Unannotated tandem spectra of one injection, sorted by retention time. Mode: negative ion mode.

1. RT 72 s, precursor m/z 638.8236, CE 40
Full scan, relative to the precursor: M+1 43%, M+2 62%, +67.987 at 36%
59.018 13
147.007 11
179.785 11
215.934 18
215.959 100
228.144 12
300.990 35
363.016 11

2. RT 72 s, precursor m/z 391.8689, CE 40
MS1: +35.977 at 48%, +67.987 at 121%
82.085 54
129.065 55
158.979 64
166.170 55
214.157 57
224.038 67
227.781 54
259.141 57
263.924 64
300.988 100

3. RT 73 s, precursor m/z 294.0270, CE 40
66.047 40
91.931 53
204.033 100
248.023 86

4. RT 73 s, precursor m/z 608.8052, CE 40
66.041 40
78.094 39
166.063 48
258.941 49
300.969 90
301.009 100

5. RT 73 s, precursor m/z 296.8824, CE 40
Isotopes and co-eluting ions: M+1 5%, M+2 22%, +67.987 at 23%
128.959 100
214.137 9

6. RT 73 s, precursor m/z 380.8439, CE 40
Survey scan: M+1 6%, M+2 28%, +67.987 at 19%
128.959 100
212.920 6
214.015 6

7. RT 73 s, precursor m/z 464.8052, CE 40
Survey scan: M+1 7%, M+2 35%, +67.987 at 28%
128.959 100
212.920 12
215.012 3
215.038 5
296.883 6

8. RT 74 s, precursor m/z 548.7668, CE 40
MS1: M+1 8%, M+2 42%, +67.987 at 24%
128.959 100
212.921 16
296.882 24
300.979 4

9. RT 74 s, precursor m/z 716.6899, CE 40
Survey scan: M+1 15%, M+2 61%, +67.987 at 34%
51.975 13
128.958 67
296.886 33
301.001 100
530.254 14
710.747 21

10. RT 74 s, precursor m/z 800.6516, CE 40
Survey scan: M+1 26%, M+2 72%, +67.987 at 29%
89.879 11
97.944 9
117.960 13
128.959 21
287.334 11
296.886 17
300.996 100
359.952 11
710.989 31
746.129 12

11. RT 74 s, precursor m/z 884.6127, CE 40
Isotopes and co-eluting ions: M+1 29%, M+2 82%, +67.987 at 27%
98.943 27
128.960 47
171.164 36
276.895 32
296.886 30
300.886 31
300.940 37
300.999 100
702.819 30

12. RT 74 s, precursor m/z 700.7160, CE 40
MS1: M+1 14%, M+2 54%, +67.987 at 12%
104.034 12
112.986 41
128.960 11
151.868 13
178.201 10
220.234 11
280.912 18
300.994 100

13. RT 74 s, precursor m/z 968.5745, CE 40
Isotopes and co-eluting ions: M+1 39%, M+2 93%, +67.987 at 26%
73.967 17
128.960 53
300.968 60
301.009 100
308.207 26
336.974 22
349.393 21
628.631 23
683.136 22
709.912 52

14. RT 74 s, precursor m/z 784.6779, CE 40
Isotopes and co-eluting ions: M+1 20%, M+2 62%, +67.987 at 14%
55.070 10
112.985 19
171.099 11
280.911 11
300.987 100
392.932 13
531.347 11
552.432 11
710.046 23

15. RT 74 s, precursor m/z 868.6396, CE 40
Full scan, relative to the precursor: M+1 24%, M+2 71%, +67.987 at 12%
74.009 14
127.877 15
187.097 16
196.034 15
216.971 100
216.998 30
300.991 37
390.142 17

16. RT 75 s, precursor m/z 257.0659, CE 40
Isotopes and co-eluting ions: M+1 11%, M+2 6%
131.082 100
156.077 5
173.104 80

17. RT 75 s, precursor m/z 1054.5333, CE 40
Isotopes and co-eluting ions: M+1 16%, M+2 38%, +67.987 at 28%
90.096 10
128.960 23
147.957 13
171.176 10
226.870 11
300.981 100
301.023 23
590.675 16
644.969 12
710.892 26

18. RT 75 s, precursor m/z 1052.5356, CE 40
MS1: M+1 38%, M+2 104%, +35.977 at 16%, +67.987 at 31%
128.960 32
282.017 17
300.981 100
301.022 29
380.850 20
709.733 36
709.858 23
779.241 18
822.270 17

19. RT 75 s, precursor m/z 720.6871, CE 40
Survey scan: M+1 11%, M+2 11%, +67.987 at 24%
64.927 21
128.960 28
140.034 22
158.018 19
171.138 21
235.834 18
300.970 100
301.014 74
690.636 25
710.000 36
710.135 39

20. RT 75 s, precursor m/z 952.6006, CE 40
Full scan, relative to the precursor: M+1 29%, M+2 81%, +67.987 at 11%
269.022 19
300.931 21
300.987 100
710.165 18
713.156 22

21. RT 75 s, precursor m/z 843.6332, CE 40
138.055 14
140.085 14
300.965 31
301.007 100
710.331 36
710.451 16

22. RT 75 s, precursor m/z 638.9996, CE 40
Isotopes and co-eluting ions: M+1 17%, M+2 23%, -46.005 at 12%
128.960 39
220.062 22
300.965 41
301.008 100
452.018 22

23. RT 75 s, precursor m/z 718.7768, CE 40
120.022 11
128.960 15
180.938 14
300.982 100
534.848 15
582.073 16
604.629 15
710.953 23

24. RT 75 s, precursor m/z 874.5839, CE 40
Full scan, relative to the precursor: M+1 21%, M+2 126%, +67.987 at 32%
80.988 31
201.886 32
262.905 31
300.970 98
301.014 100
325.055 34
415.740 32
649.127 34
711.051 78

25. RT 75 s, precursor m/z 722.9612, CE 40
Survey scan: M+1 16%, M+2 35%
111.078 27
225.748 31
300.989 100
339.716 27
425.456 23
432.080 28
664.882 29

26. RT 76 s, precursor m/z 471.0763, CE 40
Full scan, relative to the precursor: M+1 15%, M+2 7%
89.024 4
108.901 4
110.899 3
128.959 100
218.237 12
341.109 30

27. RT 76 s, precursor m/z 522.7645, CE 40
92.927 11
96.969 10
108.901 72
110.899 16
113.036 22
114.020 11
131.045 76
204.978 45
214.043 100
223.033 7
300.983 22
395.935 7

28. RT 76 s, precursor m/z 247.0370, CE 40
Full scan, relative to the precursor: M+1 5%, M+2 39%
78.959 5
94.925 3
96.969 6
108.902 4
110.898 25
131.082 100
156.079 4
170.991 4
173.104 86
211.084 4
247.040 9

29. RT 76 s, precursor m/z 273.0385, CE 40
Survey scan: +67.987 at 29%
78.958 37
79.971 2
96.969 8
110.984 45
112.895 5
241.012 16
273.038 100

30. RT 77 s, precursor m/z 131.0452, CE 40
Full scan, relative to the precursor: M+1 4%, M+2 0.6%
56.304 82
61.693 97
62.349 96
71.304 91
74.435 91
83.713 94
93.170 100
128.467 93

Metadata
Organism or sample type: Triticum aestivum
MS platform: Thermo Q Exactive HF-X Orbitrap
Preparation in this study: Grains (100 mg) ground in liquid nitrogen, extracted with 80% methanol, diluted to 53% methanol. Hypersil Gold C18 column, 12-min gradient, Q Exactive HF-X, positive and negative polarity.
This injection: method: negative polarity, C18; material: grain; strain: Zhengmai 7698; extract: 80% methanol; sample source: wheat grains
Data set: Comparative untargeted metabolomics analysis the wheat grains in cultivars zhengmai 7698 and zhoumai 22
